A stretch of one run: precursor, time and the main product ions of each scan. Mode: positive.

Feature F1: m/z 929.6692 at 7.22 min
<peaks>
929.671|100
317.788|2
332.159|2
257.247|2
</peaks>

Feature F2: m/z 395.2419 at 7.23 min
<peaks>
395.240|100
349.241|37
349.194|11
303.234|10
350.244|9
174.993|8
189.007|6
331.181|4
110.072|3
85.077|3
173.012|3
185.014|2
177.008|2
124.088|2
</peaks>

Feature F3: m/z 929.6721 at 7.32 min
<peaks>
929.671|100
620.585|1
892.337|1
371.081|1
313.697|1
128.830|1
86.066|1
83.983|1
</peaks>

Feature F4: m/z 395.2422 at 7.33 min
<peaks>
395.241|100
349.241|37
349.195|10
331.184|10
350.243|8
303.234|8
174.992|4
110.073|3
189.008|3
304.239|2
85.077|2
173.012|2
206.119|2
333.179|2
</peaks>

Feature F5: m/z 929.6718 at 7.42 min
<peaks>
929.671|100
312.232|1
231.181|1
467.360|1
</peaks>

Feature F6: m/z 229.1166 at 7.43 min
<peaks>
188.108|100
147.068|50
187.098|38
148.089|27
211.126|27
189.114|20
149.084|17
106.040|17
188.093|17
147.081|16
130.967|15
165.011|12
122.073|10
161.084|10
</peaks>

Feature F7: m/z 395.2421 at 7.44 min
<peaks>
395.240|100
349.241|39
90.977|20
206.120|14
158.966|14
303.234|13
350.245|12
349.196|6
110.072|4
379.271|3
112.088|3
304.234|3
331.181|3
379.316|3
</peaks>

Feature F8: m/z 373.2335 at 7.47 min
<peaks>
327.227|100
90.977|67
328.231|27
327.194|11
</peaks>

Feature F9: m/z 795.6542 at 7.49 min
<peaks>
795.644|100
95.087|8
81.071|7
569.461|7
541.429|6
85.077|6
109.102|5
523.481|4
111.081|4
93.071|4
85.103|4
605.486|4
</peaks>

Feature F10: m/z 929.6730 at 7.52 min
<peaks>
929.672|100
131.036|1
447.307|1
740.653|1
355.034|1
</peaks>

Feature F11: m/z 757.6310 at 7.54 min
<peaks>
757.631|100
95.086|8
327.816|5
558.734|5
544.455|4
192.215|4
110.073|4
83.087|4
</peaks>

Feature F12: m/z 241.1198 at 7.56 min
<peaks>
202.109|100
161.082|76
220.119|70
107.967|44
179.095|24
226.180|18
90.978|13
203.114|12
136.089|12
110.073|11
163.100|11
134.073|11
226.112|11
142.161|10
</peaks>

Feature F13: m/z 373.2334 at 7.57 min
<peaks>
327.227|100
90.978|69
373.239|25
328.230|23
327.193|7
329.249|4
</peaks>

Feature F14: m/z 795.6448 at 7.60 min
<peaks>
795.645|100
541.432|14
95.087|11
81.071|7
121.102|5
83.087|5
85.066|4
727.481|4
467.976|4
307.876|4
111.082|3
</peaks>

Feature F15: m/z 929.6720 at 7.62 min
<peaks>
929.671|100
80.017|1
403.449|1
194.991|1
104.120|1
228.061|1
106.118|1
</peaks>

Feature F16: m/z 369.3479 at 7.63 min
<peaks>
85.077|100
325.213|37
90.978|25
346.884|10
86.081|8
330.375|6
147.068|5
76.934|5
</peaks>

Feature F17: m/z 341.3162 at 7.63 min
<peaks>
85.077|100
301.140|84
163.078|23
302.149|20
105.035|17
80.949|14
90.978|8
111.093|8
110.072|5
115.008|5
86.080|5
</peaks>

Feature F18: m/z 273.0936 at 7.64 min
<peaks>
273.094|100
174.009|12
165.011|10
110.072|8
176.009|7
232.074|6
150.104|6
85.077|5
233.078|5
112.088|5
148.089|5
167.009|5
136.089|4
190.111|4
</peaks>

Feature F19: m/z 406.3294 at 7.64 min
<peaks>
406.329|100
360.323|74
361.330|27
110.073|5
80.949|4
306.349|4
86.068|3
84.008|3
167.185|3
</peaks>

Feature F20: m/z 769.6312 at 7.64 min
<peaks>
769.630|100
226.952|29
90.978|21
229.005|15
158.965|13
214.988|5
373.241|5
712.415|4
97.102|4
160.916|4
111.082|4
233.820|4
81.071|4
95.087|4
</peaks>

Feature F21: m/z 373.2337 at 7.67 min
<peaks>
327.227|100
90.978|79
373.235|26
328.230|25
327.192|6
328.198|5
</peaks>

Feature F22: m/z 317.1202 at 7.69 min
<peaks>
317.120|100
80.948|23
82.946|14
90.978|12
110.072|3
112.088|3
111.093|2
271.166|2
124.088|2
97.077|2
113.060|2
142.902|2
136.089|2
253.864|2
</peaks>

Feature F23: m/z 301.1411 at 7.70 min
<peaks>
301.145|100
110.073|16
261.187|13
90.978|8
80.949|7
151.099|7
85.077|6
107.023|6
161.084|6
122.072|5
112.088|5
159.067|5
148.088|5
124.088|5
</peaks>

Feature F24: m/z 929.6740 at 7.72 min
<peaks>
929.671|100
226.952|3
90.978|2
131.035|1
158.965|1
370.944|1
413.727|1
716.505|1
216.924|1
876.429|1
709.698|1
228.897|1
164.800|1
80.949|1
</peaks>

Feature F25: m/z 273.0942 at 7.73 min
<peaks>
273.094|100
80.948|63
230.140|11
90.977|10
231.127|9
174.009|8
124.089|7
165.010|6
150.104|6
233.079|5
206.010|5
110.073|5
167.008|4
148.088|3
</peaks>

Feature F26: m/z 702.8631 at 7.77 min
<peaks>
226.951|100
158.964|44
90.978|38
362.926|19
294.939|8
430.914|6
</peaks>

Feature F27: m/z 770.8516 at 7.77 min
<peaks>
226.951|100
158.964|46
90.978|43
362.926|24
430.912|10
294.945|8
216.922|7
80.948|7
226.930|6
227.958|4
</peaks>

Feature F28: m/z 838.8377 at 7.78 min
<peaks>
226.951|100
158.964|56
90.978|49
362.930|17
216.924|16
80.949|14
294.944|9
432.849|9
296.868|8
430.920|8
89.061|6
784.508|6
405.918|6
552.353|5
</peaks>

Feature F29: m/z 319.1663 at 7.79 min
<peaks>
319.166|100
274.854|57
272.855|18
234.860|15
256.848|14
184.889|6
254.849|6
273.862|6
244.864|6
297.875|5
216.853|4
90.977|4
246.861|3
274.826|3
</peaks>

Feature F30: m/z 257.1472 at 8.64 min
<peaks>
140.068|100
234.955|12
253.885|12
257.151|9
215.903|7
141.073|7
197.893|7
</peaks>

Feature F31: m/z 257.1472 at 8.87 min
<peaks>
140.068|100
234.955|12
257.151|10
253.885|10
141.073|8
217.962|8
84.961|4
</peaks>

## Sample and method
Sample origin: Homo sapiens
MS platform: Q Exactive
Preparation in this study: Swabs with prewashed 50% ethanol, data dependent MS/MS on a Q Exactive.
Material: skin or object surface swab
Extract: 50% ethanol swab
Dataset: MS Group 4 Person 4.1 through 4.4
